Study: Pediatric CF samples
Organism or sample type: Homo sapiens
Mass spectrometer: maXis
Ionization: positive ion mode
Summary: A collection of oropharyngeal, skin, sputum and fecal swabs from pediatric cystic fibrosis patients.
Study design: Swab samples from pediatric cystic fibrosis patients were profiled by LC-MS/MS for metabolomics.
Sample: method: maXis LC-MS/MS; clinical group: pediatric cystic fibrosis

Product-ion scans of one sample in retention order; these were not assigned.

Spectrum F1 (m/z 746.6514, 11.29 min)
145.0977 6%
309.2775 100%
310.2811 22%
311.2935 27%
312.2919 9%
465.3622 8%
743.5597 12%
744.4824 6%
744.5498 7%
744.8599 9%

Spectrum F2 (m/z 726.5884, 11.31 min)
250.2527 11%
262.2526 78%
263.2527 16%
280.2631 30%
315.0957 6%
546.5208 11%
723.5717 33%
724.5274 9%
724.5797 28%
726.5966 100%

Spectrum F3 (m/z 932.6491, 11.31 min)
175.1329 43%
215.1453 44%
621.4236 33%
737.4994 35%
929.1675 62%
929.6626 93%
930.1781 66%
930.6544 45%
931.1414 32%
932.6513 100%

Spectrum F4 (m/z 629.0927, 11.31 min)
117.0918 19%
157.1212 20%
175.1316 19%
233.1740 22%
283.2609 100%
323.2606 29%
447.2984 40%
621.4140 21%
627.4539 20%
629.0925 49%

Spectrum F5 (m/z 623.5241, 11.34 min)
175.1333 30%
227.1989 75%
343.2162 26%
447.2906 39%
505.3291 53%
506.3357 24%
563.3729 61%
621.4153 42%
621.5449 25%
623.5181 100%

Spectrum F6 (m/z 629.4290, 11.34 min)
117.0906 16%
283.2619 100%
307.2609 13%
409.2594 12%
447.2902 19%
467.3077 14%
505.3298 13%
621.4213 15%
626.4951 15%
629.4247 33%

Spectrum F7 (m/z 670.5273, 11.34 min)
265.2075 10%
307.2610 10%
308.2567 17%
323.2561 32%
325.1989 13%
385.2322 14%
667.4818 13%
667.5330 19%
668.4843 15%
670.5292 100%

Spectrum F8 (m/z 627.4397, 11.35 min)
117.0904 57%
175.1322 55%
186.1223 31%
233.1727 44%
389.2523 46%
447.2904 59%
505.3354 63%
563.3762 47%
621.4225 44%
625.4980 100%

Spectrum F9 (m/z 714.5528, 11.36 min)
173.1704 5%
283.2581 6%
295.1158 8%
307.2635 11%
323.2530 6%
711.5120 9%
711.5761 6%
711.6120 10%
712.5439 10%
714.5545 100%

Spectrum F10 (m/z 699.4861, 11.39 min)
309.2771 100%
310.2803 9%
401.2281 12%
417.2120 11%
427.2540 9%
457.2622 10%
669.4764 20%
670.4742 11%
697.5264 41%
699.4852 32%

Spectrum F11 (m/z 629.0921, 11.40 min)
175.1306 23%
283.2627 100%
389.2464 24%
447.2869 31%
505.3308 27%
563.3710 26%
621.4170 34%
625.4939 23%
626.4980 34%
629.0899 75%

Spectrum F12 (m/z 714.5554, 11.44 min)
109.0993 14%
228.2030 11%
283.2598 10%
300.2872 11%
323.2527 10%
324.2604 10%
711.5345 24%
712.4824 12%
712.5978 21%
714.5521 100%
